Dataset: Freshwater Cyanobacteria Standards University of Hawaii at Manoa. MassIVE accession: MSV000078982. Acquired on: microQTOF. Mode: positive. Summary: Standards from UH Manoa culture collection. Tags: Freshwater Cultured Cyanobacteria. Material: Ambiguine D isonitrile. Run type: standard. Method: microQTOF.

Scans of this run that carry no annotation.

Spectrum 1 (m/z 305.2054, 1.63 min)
<pre>
{169.0762, 55%};
{194.1027, 78%};
{206.1029, 56%};
{221.1375, 62%};
{234.1291, 55%};
{235.1348, 62%};
{246.0997, 58%};
{248.1338, 60%};
{250.1604, 100%};
{258.1229, 69%};
{261.1479, 55%};
{262.1634, 73%};
{278.2165, 96%};
{289.1719, 75%}
</pre>

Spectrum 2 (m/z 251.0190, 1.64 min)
<pre>
{201.0272, 5%};
{203.0208, 3%};
{215.0420, 6%};
{216.0506, 15%};
{217.0432, 3%};
{218.0437, 3%};
{235.9947, 100%};
{236.9970, 15%};
{237.9921, 55%};
{238.9913, 3%};
{251.0188, 91%}
</pre>

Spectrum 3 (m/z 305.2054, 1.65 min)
<pre>
{168.0949, 16%};
{171.0988, 17%};
{195.0986, 15%};
{204.0854, 18%};
{205.0975, 29%};
{218.8589, 17%};
{220.1124, 21%};
{231.1153, 14%};
{236.1329, 24%};
{241.0757, 18%};
{250.1668, 42%};
{272.1547, 19%};
{278.1976, 21%};
{305.2043, 100%}
</pre>

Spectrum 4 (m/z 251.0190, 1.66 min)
<pre>
{201.0259, 5%};
{215.0417, 5%};
{216.0479, 13%};
{217.0450, 3%};
{218.0497, 2%};
{235.9950, 100%};
{236.9984, 11%};
{237.9921, 48%};
{238.9937, 4%};
{251.0183, 88%}
</pre>

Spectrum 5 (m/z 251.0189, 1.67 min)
<pre>
{201.0238, 5%};
{215.0428, 6%};
{216.0500, 17%};
{217.0451, 2%};
{218.0447, 2%};
{235.9937, 98%};
{236.9972, 13%};
{237.9918, 50%};
{238.9957, 4%};
{251.0184, 100%}
</pre>

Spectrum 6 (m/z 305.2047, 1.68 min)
<pre>
{167.0788, 41%};
{180.0830, 51%};
{188.1458, 38%};
{195.1075, 31%};
{207.1000, 31%};
{209.1154, 50%};
{231.1056, 44%};
{232.1048, 34%};
{233.1144, 42%};
{250.1851, 43%};
{263.9105, 31%};
{277.1727, 32%};
{278.1880, 37%};
{305.2045, 100%}
</pre>

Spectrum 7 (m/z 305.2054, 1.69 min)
<pre>
{169.0823, 39%};
{181.0960, 40%};
{183.1088, 21%};
{194.1049, 29%};
{206.1029, 22%};
{222.1305, 34%};
{236.1525, 22%};
{237.1527, 34%};
{246.1270, 29%};
{250.1670, 65%};
{288.1912, 21%};
{289.1798, 27%};
{290.1921, 38%};
{305.2016, 100%}
</pre>

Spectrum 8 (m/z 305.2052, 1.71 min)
<pre>
{144.0853, 17%};
{168.0811, 14%};
{169.0787, 21%};
{181.0874, 16%};
{207.1107, 22%};
{211.1297, 22%};
{232.1145, 15%};
{246.1700, 14%};
{250.1609, 20%};
{261.1426, 15%};
{262.1676, 39%};
{278.1941, 42%};
{289.1794, 29%};
{305.2026, 100%}
</pre>

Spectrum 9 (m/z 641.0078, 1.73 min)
<pre>
{251.0180, 18%};
{255.0800, 13%};
{267.9333, 16%};
{270.9152, 14%};
{291.9241, 17%};
{354.9228, 16%};
{367.9255, 18%};
{374.0028, 18%};
{434.8646, 14%};
{564.8641, 18%};
{579.9625, 26%};
{582.0303, 21%};
{602.0326, 100%};
{631.0074, 21%}
</pre>

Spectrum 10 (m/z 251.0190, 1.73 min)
<pre>
{201.0269, 9%};
{215.0408, 7%};
{216.0493, 11%};
{217.0433, 3%};
{235.9945, 100%};
{236.9974, 15%};
{237.9921, 46%};
{238.9951, 2%};
{251.0187, 80%}
</pre>

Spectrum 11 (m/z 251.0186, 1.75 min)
<pre>
{201.0255, 5%};
{215.0397, 5%};
{216.0496, 16%};
{235.9947, 100%};
{236.9957, 11%};
{237.9920, 47%};
{238.9940, 3%};
{251.0187, 79%}
</pre>

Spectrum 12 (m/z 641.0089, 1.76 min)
<pre>
{185.1240, 13%};
{374.1877, 15%};
{395.1774, 13%};
{456.0122, 13%};
{511.1787, 18%};
{518.0084, 16%};
{532.8049, 13%};
{538.0117, 19%};
{582.0125, 22%};
{602.0312, 100%};
{603.0302, 35%};
{607.5154, 24%};
{622.0563, 14%};
{631.5039, 17%}
</pre>

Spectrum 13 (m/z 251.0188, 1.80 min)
<pre>
{201.0253, 4%};
{215.0419, 5%};
{216.0489, 12%};
{218.0468, 3%};
{235.9952, 100%};
{236.9976, 11%};
{237.9929, 37%};
{238.9967, 2%};
{251.0188, 77%}
</pre>

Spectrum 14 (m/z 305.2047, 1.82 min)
<pre>
{168.0842, 23%};
{169.0819, 44%};
{181.0874, 23%};
{182.1010, 36%};
{185.0200, 21%};
{193.1005, 21%};
{194.1002, 60%};
{222.1339, 29%};
{225.1079, 25%};
{232.1145, 21%};
{246.1375, 21%};
{250.1663, 56%};
{278.1910, 67%};
{305.2058, 100%}
</pre>

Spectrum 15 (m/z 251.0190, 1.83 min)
<pre>
{201.0266, 6%};
{203.0240, 3%};
{215.0403, 8%};
{216.0503, 16%};
{217.0488, 3%};
{218.0467, 3%};
{235.9948, 100%};
{236.9988, 14%};
{237.9919, 46%};
{238.9975, 2%};
{251.0188, 91%}
</pre>

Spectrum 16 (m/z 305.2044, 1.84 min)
<pre>
{157.0743, 17%};
{167.0788, 19%};
{169.0793, 15%};
{181.0960, 17%};
{184.1194, 17%};
{194.1204, 15%};
{196.1149, 29%};
{232.1242, 15%};
{247.1236, 15%};
{248.1439, 20%};
{250.1684, 42%};
{278.1998, 39%};
{288.1780, 28%};
{305.2050, 100%}
</pre>

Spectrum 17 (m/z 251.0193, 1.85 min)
<pre>
{201.0260, 6%};
{215.0415, 6%};
{216.0494, 15%};
{218.0465, 4%};
{235.9950, 100%};
{236.9960, 15%};
{237.9921, 52%};
{238.9943, 3%};
{251.0186, 93%}
</pre>

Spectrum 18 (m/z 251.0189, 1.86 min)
<pre>
{201.0247, 5%};
{215.0414, 6%};
{216.0493, 13%};
{218.0470, 2%};
{235.9946, 100%};
{236.9959, 14%};
{237.9918, 44%};
{238.9983, 2%};
{251.0186, 94%}
</pre>

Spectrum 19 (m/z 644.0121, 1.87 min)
<pre>
{251.0233, 31%};
{281.1346, 29%};
{291.0752, 31%};
{478.3866, 39%};
{509.5802, 28%};
{518.0110, 32%};
{519.0200, 31%};
{532.0401, 37%};
{539.9948, 34%};
{582.0076, 28%};
{594.8089, 33%};
{602.0271, 100%};
{603.0312, 77%};
{644.0081, 63%}
</pre>

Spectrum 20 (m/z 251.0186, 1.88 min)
<pre>
{174.0153, 3%};
{201.0266, 6%};
{215.0412, 6%};
{216.0482, 17%};
{217.0472, 4%};
{235.9943, 94%};
{236.9947, 9%};
{237.9916, 47%};
{251.0182, 100%}
</pre>

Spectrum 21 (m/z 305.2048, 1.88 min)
<pre>
{168.0758, 24%};
{169.0793, 21%};
{180.0937, 24%};
{192.1538, 24%};
{206.0937, 45%};
{218.1001, 26%};
{219.1136, 24%};
{224.1430, 32%};
{251.1654, 36%};
{260.1487, 22%};
{261.1514, 25%};
{262.1571, 34%};
{273.1546, 22%};
{305.2044, 100%}
</pre>

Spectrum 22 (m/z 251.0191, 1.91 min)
<pre>
{201.0279, 4%};
{215.0413, 9%};
{216.0493, 9%};
{217.0441, 2%};
{218.0438, 3%};
{235.9949, 100%};
{236.9971, 14%};
{237.9918, 46%};
{238.9986, 2%};
{251.0186, 84%}
</pre>

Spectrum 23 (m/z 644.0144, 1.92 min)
<pre>
{252.0248, 25%};
{307.9299, 17%};
{318.8644, 20%};
{326.0067, 20%};
{333.9500, 17%};
{416.9090, 19%};
{445.1201, 17%};
{453.0495, 18%};
{490.3110, 17%};
{501.9964, 25%};
{550.5781, 22%};
{599.9745, 21%};
{602.0321, 100%};
{644.0193, 72%}
</pre>

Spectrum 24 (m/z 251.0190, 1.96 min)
<pre>
{201.0262, 6%};
{215.0421, 6%};
{216.0504, 13%};
{217.0447, 3%};
{218.0435, 3%};
{235.9952, 100%};
{236.9968, 15%};
{237.9914, 47%};
{238.9976, 3%};
{251.0188, 92%}
</pre>

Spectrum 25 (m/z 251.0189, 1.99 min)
<pre>
{201.0244, 5%};
{215.0403, 8%};
{216.0462, 13%};
{217.0435, 2%};
{218.0436, 3%};
{235.9946, 100%};
{236.9967, 15%};
{237.9918, 39%};
{238.9925, 4%};
{251.0181, 91%}
</pre>

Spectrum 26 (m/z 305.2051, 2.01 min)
<pre>
{169.0952, 20%};
{181.0960, 18%};
{182.0875, 27%};
{207.1199, 23%};
{208.1118, 19%};
{209.0416, 30%};
{218.1051, 22%};
{220.1149, 18%};
{222.1339, 26%};
{247.1207, 23%};
{250.1642, 57%};
{279.2033, 19%};
{289.1619, 20%};
{305.2040, 100%}
</pre>

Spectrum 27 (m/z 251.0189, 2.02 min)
<pre>
{201.0248, 5%};
{215.0398, 5%};
{216.0483, 11%};
{218.0497, 4%};
{235.9947, 100%};
{236.9973, 15%};
{237.9925, 47%};
{238.9929, 4%};
{251.0187, 77%}
</pre>

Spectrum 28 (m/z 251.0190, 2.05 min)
<pre>
{201.0265, 7%};
{215.0416, 5%};
{216.0499, 11%};
{217.0450, 3%};
{218.0456, 6%};
{235.9950, 100%};
{236.9961, 16%};
{237.9921, 50%};
{238.9934, 4%};
{251.0186, 87%}
</pre>

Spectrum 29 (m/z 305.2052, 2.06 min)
<pre>
{143.0923, 16%};
{169.0818, 27%};
{180.0766, 23%};
{181.0935, 29%};
{206.0937, 21%};
{222.1339, 15%};
{244.1137, 15%};
{247.1307, 16%};
{248.1539, 18%};
{252.1868, 18%};
{266.0064, 15%};
{278.1924, 19%};
{302.1740, 15%};
{305.2039, 100%}
</pre>

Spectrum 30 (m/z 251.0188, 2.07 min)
<pre>
{201.0279, 6%};
{215.0413, 8%};
{216.0490, 13%};
{218.0422, 3%};
{235.9945, 99%};
{236.9978, 14%};
{237.9914, 56%};
{238.9919, 4%};
{251.0182, 100%}
</pre>

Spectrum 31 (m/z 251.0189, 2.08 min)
<pre>
{201.0243, 6%};
{215.0414, 7%};
{216.0491, 13%};
{217.0438, 2%};
{218.0464, 3%};
{235.9940, 87%};
{236.9972, 14%};
{237.9913, 54%};
{238.9931, 3%};
{251.0183, 100%}
</pre>

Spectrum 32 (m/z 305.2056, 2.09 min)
<pre>
{141.0713, 25%};
{167.0766, 23%};
{179.0858, 27%};
{182.1010, 38%};
{192.0785, 27%};
{207.1049, 31%};
{222.1310, 26%};
{232.1105, 27%};
{236.1427, 35%};
{250.1729, 27%};
{263.9105, 24%};
{278.2015, 25%};
{288.1803, 29%};
{305.2054, 100%}
</pre>

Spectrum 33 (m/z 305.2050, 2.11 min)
<pre>
{167.0763, 40%};
{169.0807, 29%};
{193.0739, 26%};
{220.1149, 35%};
{235.1214, 23%};
{247.1207, 24%};
{250.1649, 42%};
{251.1673, 50%};
{262.1606, 34%};
{263.1654, 23%};
{267.0054, 24%};
{275.1600, 23%};
{289.1643, 34%};
{305.2091, 100%}
</pre>

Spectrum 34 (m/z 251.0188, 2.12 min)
<pre>
{174.0181, 3%};
{201.0255, 5%};
{215.0424, 6%};
{216.0486, 14%};
{217.0411, 2%};
{235.9949, 100%};
{236.9983, 12%};
{237.9918, 45%};
{238.9936, 3%};
{251.0183, 86%}
</pre>

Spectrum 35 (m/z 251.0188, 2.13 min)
<pre>
{201.0251, 5%};
{215.0416, 6%};
{216.0485, 20%};
{217.0443, 2%};
{218.0443, 4%};
{235.9942, 100%};
{236.9983, 12%};
{237.9922, 50%};
{238.9912, 2%};
{251.0182, 100%}
</pre>

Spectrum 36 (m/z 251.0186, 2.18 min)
<pre>
{201.0262, 8%};
{215.0432, 7%};
{216.0498, 13%};
{217.0437, 3%};
{218.0455, 2%};
{235.9943, 100%};
{236.9982, 11%};
{237.9912, 54%};
{238.9899, 3%};
{251.0183, 88%}
</pre>

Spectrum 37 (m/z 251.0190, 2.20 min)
<pre>
{174.0138, 4%};
{201.0267, 5%};
{215.0407, 5%};
{216.0479, 13%};
{217.0425, 2%};
{218.0453, 3%};
{235.9945, 100%};
{236.9975, 16%};
{237.9917, 41%};
{251.0186, 87%}
</pre>

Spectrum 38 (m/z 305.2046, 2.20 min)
<pre>
{169.0833, 65%};
{181.0960, 49%};
{182.1010, 67%};
{184.1194, 58%};
{194.1047, 91%};
{205.0883, 84%};
{206.1050, 49%};
{233.1158, 58%};
{234.1313, 58%};
{246.1358, 55%};
{263.1654, 100%};
{267.0888, 62%};
{278.2015, 78%};
{303.1832, 47%}
</pre>

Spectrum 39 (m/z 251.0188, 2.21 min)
<pre>
{174.0127, 3%};
{201.0262, 8%};
{215.0404, 5%};
{216.0479, 18%};
{217.0496, 2%};
{218.0449, 3%};
{235.9947, 100%};
{236.9965, 22%};
{237.9926, 53%};
{238.9964, 2%};
{251.0189, 97%}
</pre>

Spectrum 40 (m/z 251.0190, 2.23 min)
<pre>
{201.0257, 4%};
{215.0401, 6%};
{216.0492, 11%};
{217.0447, 3%};
{218.0457, 4%};
{235.9944, 100%};
{236.9993, 10%};
{237.9922, 48%};
{238.9931, 2%};
{251.0186, 90%}
</pre>

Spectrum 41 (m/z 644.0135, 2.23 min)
<pre>
{219.0664, 43%};
{249.1088, 28%};
{251.0240, 69%};
{253.0159, 77%};
{290.0213, 35%};
{311.1824, 29%};
{395.0380, 36%};
{414.9849, 29%};
{450.6647, 43%};
{542.0408, 36%};
{563.0022, 35%};
{602.0350, 100%};
{603.0328, 48%};
{641.3258, 31%}
</pre>

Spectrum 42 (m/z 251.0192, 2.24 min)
<pre>
{201.0262, 5%};
{215.0433, 6%};
{216.0502, 14%};
{218.0466, 3%};
{235.9946, 100%};
{236.9983, 14%};
{237.9921, 45%};
{238.9982, 3%};
{251.0187, 85%}
</pre>

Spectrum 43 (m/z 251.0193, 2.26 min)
<pre>
{166.0577, 2%};
{201.0246, 4%};
{215.0419, 5%};
{216.0479, 12%};
{217.0407, 3%};
{218.0477, 3%};
{235.9949, 100%};
{236.9972, 12%};
{237.9925, 42%};
{238.9962, 3%};
{251.0189, 81%}
</pre>

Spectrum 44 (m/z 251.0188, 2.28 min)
<pre>
{201.0268, 6%};
{203.0205, 2%};
{215.0409, 7%};
{216.0489, 18%};
{217.0464, 5%};
{218.0462, 3%};
{235.9938, 100%};
{236.9995, 9%};
{237.9918, 59%};
{238.9928, 3%};
{251.0185, 96%}
</pre>

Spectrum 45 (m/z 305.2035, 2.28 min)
<pre>
{172.1091, 31%};
{180.0885, 30%};
{184.1194, 32%};
{194.1003, 45%};
{206.0910, 30%};
{208.8758, 25%};
{219.1136, 41%};
{221.1090, 49%};
{237.1429, 28%};
{248.1439, 32%};
{250.1618, 41%};
{278.1982, 100%};
{279.1927, 34%};
{305.2071, 82%}
</pre>

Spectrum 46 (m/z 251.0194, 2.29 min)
<pre>
{201.0249, 6%};
{215.0426, 7%};
{216.0499, 12%};
{217.0417, 2%};
{218.0457, 2%};
{235.9949, 91%};
{236.9977, 15%};
{237.9919, 47%};
{238.9939, 3%};
{251.0182, 100%}
</pre>

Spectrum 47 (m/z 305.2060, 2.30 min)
<pre>
{164.9599, 30%};
{168.0855, 34%};
{169.0787, 40%};
{194.1027, 33%};
{211.8713, 31%};
{224.1335, 33%};
{232.1063, 53%};
{234.1194, 28%};
{237.1295, 30%};
{248.8875, 30%};
{250.1562, 71%};
{274.1458, 29%};
{289.1891, 29%};
{305.2029, 100%}
</pre>

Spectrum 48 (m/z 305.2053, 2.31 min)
<pre>
{129.0732, 14%};
{144.0853, 16%};
{169.0826, 31%};
{192.0832, 14%};
{206.1029, 13%};
{208.1145, 33%};
{223.1326, 15%};
{247.1353, 18%};
{250.1740, 35%};
{263.1581, 18%};
{274.1564, 25%};
{278.1955, 18%};
{288.1807, 18%};
{305.2031, 100%}
</pre>

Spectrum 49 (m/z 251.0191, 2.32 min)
<pre>
{201.0261, 5%};
{215.0405, 8%};
{216.0502, 10%};
{217.0476, 3%};
{218.0452, 3%};
{235.9947, 100%};
{236.9975, 13%};
{237.9916, 59%};
{238.9954, 3%};
{251.0186, 86%}
</pre>

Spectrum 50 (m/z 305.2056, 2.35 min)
<pre>
{169.0830, 47%};
{218.1051, 47%};
{223.1291, 30%};
{247.1408, 43%};
{248.1637, 35%};
{248.8774, 33%};
{250.1612, 64%};
{252.1766, 31%};
{260.1396, 35%};
{262.1664, 33%};
{276.1760, 31%};
{278.1908, 76%};
{290.1733, 34%};
{305.2020, 100%}
</pre>

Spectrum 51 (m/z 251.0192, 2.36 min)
<pre>
{201.0266, 4%};
{215.0411, 5%};
{216.0474, 13%};
{217.0451, 2%};
{218.0474, 3%};
{235.9949, 100%};
{236.9977, 10%};
{237.9919, 48%};
{251.0184, 90%}
</pre>

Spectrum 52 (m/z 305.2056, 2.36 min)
<pre>
{166.0669, 21%};
{182.1010, 21%};
{206.0942, 25%};
{208.1172, 32%};
{234.1319, 24%};
{244.1137, 42%};
{248.1439, 32%};
{250.1683, 37%};
{251.0038, 27%};
{262.1605, 22%};
{269.1345, 25%};
{289.1845, 23%};
{290.1873, 24%};
{305.2026, 100%}
</pre>

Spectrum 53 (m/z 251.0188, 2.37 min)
<pre>
{174.0142, 4%};
{201.0258, 8%};
{215.0406, 10%};
{216.0479, 15%};
{217.0406, 2%};
{218.0449, 4%};
{235.9943, 100%};
{236.9972, 13%};
{237.9911, 55%};
{238.9955, 2%};
{251.0184, 100%}
</pre>

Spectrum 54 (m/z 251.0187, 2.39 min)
<pre>
{174.0179, 2%};
{201.0243, 5%};
{215.0405, 8%};
{216.0488, 11%};
{217.0467, 2%};
{235.9946, 100%};
{236.9986, 13%};
{237.9915, 52%};
{238.9923, 4%};
{251.0187, 94%}
</pre>

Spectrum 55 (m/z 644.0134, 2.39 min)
<pre>
{209.9827, 27%};
{251.0139, 31%};
{254.0121, 24%};
{351.9627, 29%};
{420.1300, 30%};
{517.0613, 24%};
{518.0184, 31%};
{580.1620, 26%};
{582.0367, 33%};
{602.0186, 100%};
{604.3301, 33%};
{604.8474, 26%};
{624.3159, 33%};
{641.5232, 38%}
</pre>

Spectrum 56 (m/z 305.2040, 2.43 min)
<pre>
{169.0870, 78%};
{170.0997, 92%};
{193.1005, 52%};
{196.1417, 47%};
{207.0978, 57%};
{208.1109, 60%};
{218.0957, 53%};
{223.1361, 83%};
{247.1358, 60%};
{250.1620, 100%};
{273.1441, 58%};
{279.2014, 68%};
{279.9388, 48%};
{289.1752, 63%}
</pre>

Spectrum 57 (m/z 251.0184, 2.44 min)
<pre>
{201.0249, 5%};
{203.0224, 2%};
{215.0435, 7%};
{216.0500, 15%};
{217.0403, 2%};
{218.0467, 3%};
{235.9940, 100%};
{236.9975, 13%};
{237.9921, 49%};
{238.9969, 3%};
{251.0182, 95%}
</pre>

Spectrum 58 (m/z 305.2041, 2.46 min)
<pre>
{168.0855, 95%};
{182.1010, 66%};
{205.0975, 100%};
{206.1029, 59%};
{219.0947, 66%};
{222.1339, 75%};
{224.1430, 54%};
{236.1487, 59%};
{249.1490, 55%};
{250.1562, 98%};
{261.1529, 55%};
{278.1938, 82%};
{288.1814, 89%};
{293.1561, 64%}
</pre>

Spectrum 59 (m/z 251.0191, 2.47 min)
<pre>
{181.0847, 2%};
{201.0261, 5%};
{215.0390, 7%};
{216.0470, 16%};
{217.0394, 3%};
{218.0437, 2%};
{235.9949, 100%};
{236.9964, 12%};
{237.9928, 43%};
{238.9926, 3%};
{251.0184, 88%}
</pre>

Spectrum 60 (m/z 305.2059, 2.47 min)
<pre>
{169.0871, 67%};
{170.0831, 54%};
{193.1031, 54%};
{204.0914, 61%};
{205.0883, 57%};
{209.1115, 65%};
{211.0648, 54%};
{222.1298, 65%};
{248.1439, 100%};
{249.1289, 56%};
{262.1634, 56%};
{276.1684, 65%};
{289.1831, 93%};
{291.1514, 61%}
</pre>

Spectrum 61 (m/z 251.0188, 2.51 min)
<pre>
{201.0269, 8%};
{215.0404, 8%};
{216.0483, 16%};
{217.0423, 2%};
{218.0468, 2%};
{235.9950, 100%};
{236.9971, 17%};
{237.9921, 53%};
{238.9929, 2%};
{251.0187, 90%}
</pre>

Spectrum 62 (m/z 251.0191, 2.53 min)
<pre>
{201.0255, 6%};
{215.0408, 6%};
{216.0478, 19%};
{217.0478, 3%};
{218.0440, 2%};
{235.9944, 100%};
{236.9971, 12%};
{237.9911, 51%};
{238.9950, 3%};
{251.0184, 91%}
</pre>

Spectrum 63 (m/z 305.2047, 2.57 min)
<pre>
{168.0855, 29%};
{194.1039, 33%};
{205.0860, 17%};
{209.0693, 25%};
{210.1306, 17%};
{225.0888, 19%};
{236.1373, 24%};
{237.1387, 19%};
{262.1558, 37%};
{263.1591, 19%};
{266.1000, 18%};
{289.1860, 22%};
{295.0254, 20%};
{305.2013, 100%}
</pre>

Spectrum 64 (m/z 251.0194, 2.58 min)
<pre>
{201.0254, 6%};
{215.0411, 6%};
{216.0476, 16%};
{218.0461, 2%};
{235.9951, 100%};
{236.9980, 12%};
{237.9916, 47%};
{238.9943, 3%};
{251.0190, 85%}
</pre>

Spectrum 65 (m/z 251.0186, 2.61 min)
<pre>
{174.0156, 3%};
{201.0250, 5%};
{215.0393, 10%};
{216.0473, 16%};
{217.0473, 2%};
{218.0447, 3%};
{235.9949, 100%};
{236.9965, 8%};
{237.9919, 50%};
{238.9956, 3%};
{251.0189, 82%}
</pre>

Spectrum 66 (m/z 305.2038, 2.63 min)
<pre>
{140.0511, 48%};
{169.0773, 100%};
{180.0852, 42%};
{181.0960, 73%};
{183.1002, 48%};
{194.1027, 76%};
{207.1016, 49%};
{211.1297, 46%};
{221.1228, 75%};
{232.1242, 52%};
{235.1348, 42%};
{236.1536, 55%};
{250.1562, 42%};
{278.1924, 59%}
</pre>

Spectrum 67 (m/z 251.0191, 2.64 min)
<pre>
{201.0238, 4%};
{215.0415, 6%};
{216.0502, 11%};
{235.9951, 100%};
{236.9979, 8%};
{237.9918, 45%};
{238.9955, 3%};
{251.0195, 87%}
</pre>

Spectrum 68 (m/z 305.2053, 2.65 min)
<pre>
{169.0805, 51%};
{193.1005, 25%};
{205.1066, 26%};
{206.1029, 68%};
{220.1244, 41%};
{221.1185, 53%};
{222.1434, 36%};
{233.1239, 31%};
{250.1637, 36%};
{262.1682, 28%};
{276.0912, 30%};
{278.0435, 25%};
{289.1795, 33%};
{305.2060, 100%}
</pre>

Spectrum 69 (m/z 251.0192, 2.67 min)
<pre>
{201.0251, 5%};
{215.0406, 9%};
{216.0479, 15%};
{218.0480, 4%};
{235.9943, 100%};
{236.9965, 12%};
{237.9920, 55%};
{251.0185, 96%}
</pre>

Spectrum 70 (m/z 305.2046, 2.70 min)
<pre>
{169.0787, 66%};
{204.0763, 25%};
{207.1107, 52%};
{208.1118, 28%};
{234.1291, 26%};
{237.1448, 27%};
{242.0763, 30%};
{246.1297, 38%};
{251.1623, 27%};
{262.1634, 52%};
{278.1859, 36%};
{288.1863, 40%};
{289.1823, 29%};
{305.2034, 100%}
</pre>

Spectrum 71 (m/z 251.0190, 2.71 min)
<pre>
{201.0232, 5%};
{203.0244, 2%};
{215.0415, 8%};
{216.0504, 16%};
{218.0457, 2%};
{235.9952, 100%};
{236.9997, 7%};
{237.9923, 52%};
{238.9952, 2%};
{251.0188, 94%}
</pre>

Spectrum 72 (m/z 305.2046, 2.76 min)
<pre>
{170.0997, 66%};
{181.1131, 79%};
{208.1084, 74%};
{210.1306, 89%};
{220.1111, 71%};
{224.1525, 100%};
{237.1429, 82%};
{257.2429, 63%};
{258.1229, 71%};
{259.1394, 82%};
{262.1714, 71%};
{273.1393, 76%};
{289.1725, 95%};
{290.1796, 63%}
</pre>

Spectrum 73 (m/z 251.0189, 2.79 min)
<pre>
{201.0263, 5%};
{215.0403, 5%};
{216.0477, 10%};
{218.0455, 2%};
{235.9946, 100%};
{236.9977, 11%};
{237.9913, 44%};
{238.9943, 2%};
{251.0180, 84%}
</pre>

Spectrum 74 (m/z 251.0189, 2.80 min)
<pre>
{201.0264, 7%};
{215.0401, 7%};
{216.0489, 11%};
{217.0459, 2%};
{218.0474, 3%};
{235.9950, 100%};
{236.9962, 10%};
{237.9917, 48%};
{238.9943, 2%};
{251.0193, 71%}
</pre>

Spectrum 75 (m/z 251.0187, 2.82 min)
<pre>
{201.0271, 4%};
{215.0408, 5%};
{216.0494, 15%};
{217.0471, 2%};
{218.0455, 4%};
{235.9946, 100%};
{236.9989, 13%};
{237.9923, 46%};
{238.9956, 2%};
{251.0184, 87%}
</pre>

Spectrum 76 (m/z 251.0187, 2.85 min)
<pre>
{201.0247, 7%};
{203.0233, 2%};
{215.0404, 8%};
{216.0477, 11%};
{217.0478, 2%};
{218.0443, 3%};
{235.9946, 91%};
{236.9976, 10%};
{237.9919, 39%};
{238.9908, 3%};
{251.0176, 100%}
</pre>

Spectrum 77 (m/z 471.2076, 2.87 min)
<pre>
{254.1292, 1%};
{276.1336, 2%};
{279.1571, 1%};
{293.1383, 1%};
{302.1608, 1%};
{309.1646, 1%};
{341.1436, 2%};
{343.1400, 1%};
{357.1423, 2%};
{389.2312, 1%};
{399.1377, 1%};
{400.1618, 1%};
{436.2215, 1%};
{471.2064, 100%}
</pre>

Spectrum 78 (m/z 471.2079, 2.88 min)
<pre>
{184.0761, 3%};
{241.0982, 4%};
{248.1138, 3%};
{293.1499, 3%};
{302.1344, 4%};
{305.1782, 3%};
{320.1533, 3%};
{341.1396, 8%};
{358.1435, 4%};
{385.1889, 3%};
{455.2133, 5%};
{462.7066, 3%};
{469.2274, 11%};
{471.2086, 100%}
</pre>

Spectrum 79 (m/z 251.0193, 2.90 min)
<pre>
{174.0154, 3%};
{201.0262, 4%};
{215.0421, 7%};
{216.0475, 13%};
{218.0476, 4%};
{235.9948, 100%};
{236.9967, 17%};
{237.9912, 60%};
{238.9956, 4%};
{251.0180, 96%}
</pre>

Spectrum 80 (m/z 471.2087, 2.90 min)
<pre>
{232.0368, 12%};
{246.0697, 10%};
{251.1250, 10%};
{273.1035, 10%};
{278.0967, 10%};
{288.1788, 19%};
{317.1635, 10%};
{320.1563, 13%};
{327.1321, 10%};
{417.2307, 11%};
{433.1853, 10%};
{454.2103, 10%};
{469.2232, 34%};
{471.2094, 100%}
</pre>

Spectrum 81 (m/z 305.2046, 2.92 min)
<pre>
{169.0787, 28%};
{180.0852, 32%};
{194.1027, 20%};
{195.1075, 21%};
{208.1118, 37%};
{217.0990, 18%};
{233.1212, 19%};
{248.1238, 26%};
{257.9078, 27%};
{262.1634, 32%};
{274.1469, 31%};
{290.1733, 36%};
{303.1905, 100%};
{305.2018, 71%}
</pre>

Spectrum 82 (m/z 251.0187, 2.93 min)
<pre>
{201.0247, 6%};
{215.0429, 6%};
{216.0489, 16%};
{217.0439, 4%};
{218.0445, 3%};
{235.9947, 100%};
{236.9977, 13%};
{237.9917, 58%};
{238.9980, 3%};
{251.0187, 86%}
</pre>

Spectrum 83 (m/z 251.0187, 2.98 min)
<pre>
{201.0243, 5%};
{215.0401, 8%};
{216.0487, 13%};
{217.0476, 2%};
{218.0479, 4%};
{235.9946, 96%};
{236.9958, 18%};
{237.9912, 50%};
{238.9957, 2%};
{251.0184, 100%}
</pre>

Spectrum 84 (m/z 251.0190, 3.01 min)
<pre>
{201.0252, 3%};
{203.0194, 2%};
{215.0425, 5%};
{216.0494, 14%};
{217.0440, 2%};
{235.9946, 100%};
{236.9961, 10%};
{237.9921, 41%};
{238.9939, 2%};
{251.0182, 83%}
</pre>

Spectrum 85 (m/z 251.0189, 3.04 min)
<pre>
{174.0152, 3%};
{201.0257, 4%};
{215.0387, 5%};
{216.0478, 10%};
{218.0452, 2%};
{235.9958, 100%};
{236.9979, 8%};
{237.9923, 41%};
{238.9942, 2%};
{251.0184, 67%}
</pre>

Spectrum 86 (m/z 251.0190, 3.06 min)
<pre>
{174.0140, 3%};
{201.0251, 6%};
{215.0411, 8%};
{216.0494, 17%};
{217.0374, 2%};
{218.0466, 5%};
{235.9951, 100%};
{236.9982, 13%};
{237.9919, 47%};
{238.9937, 4%};
{251.0186, 100%}
</pre>

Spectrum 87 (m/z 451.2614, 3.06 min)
<pre>
{223.0792, 1%};
{238.1003, 2%};
{250.1095, 1%};
{265.1295, 2%};
{266.1127, 2%};
{288.1318, 2%};
{292.1675, 2%};
{331.1667, 2%};
{333.1638, 2%};
{335.1837, 2%};
{407.2235, 3%};
{417.2309, 2%};
{419.2322, 2%};
{451.2621, 100%}
</pre>

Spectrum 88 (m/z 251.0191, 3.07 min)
<pre>
{201.0258, 5%};
{203.0199, 2%};
{215.0412, 7%};
{216.0508, 9%};
{235.9947, 100%};
{236.9969, 10%};
{237.9921, 46%};
{251.0187, 79%}
</pre>

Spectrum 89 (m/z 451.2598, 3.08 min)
<pre>
{215.1031, 4%};
{237.1134, 4%};
{238.1182, 6%};
{244.1337, 6%};
{272.7544, 6%};
{324.1678, 6%};
{327.1587, 5%};
{358.7519, 4%};
{359.1142, 4%};
{402.2130, 5%};
{413.2726, 7%};
{435.2433, 6%};
{449.2089, 4%};
{451.2586, 100%}
</pre>

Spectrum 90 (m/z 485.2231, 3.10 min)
<pre>
{253.1051, 1%};
{277.1393, 1%};
{295.1500, 1%};
{305.1660, 1%};
{333.1646, 2%};
{341.1508, 1%};
{347.1778, 1%};
{389.2217, 1%};
{417.2206, 2%};
{418.2199, 1%};
{441.1816, 1%};
{453.1936, 1%};
{454.1974, 1%};
{485.2233, 100%}
</pre>

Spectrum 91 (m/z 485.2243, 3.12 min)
<pre>
{253.1035, 1%};
{295.1417, 1%};
{333.1649, 1%};
{334.1679, 1%};
{341.1425, 1%};
{347.1791, 1%};
{389.2272, 1%};
{390.2072, 1%};
{417.2194, 2%};
{418.2228, 1%};
{441.1818, 1%};
{453.1920, 1%};
{485.2249, 100%}
</pre>
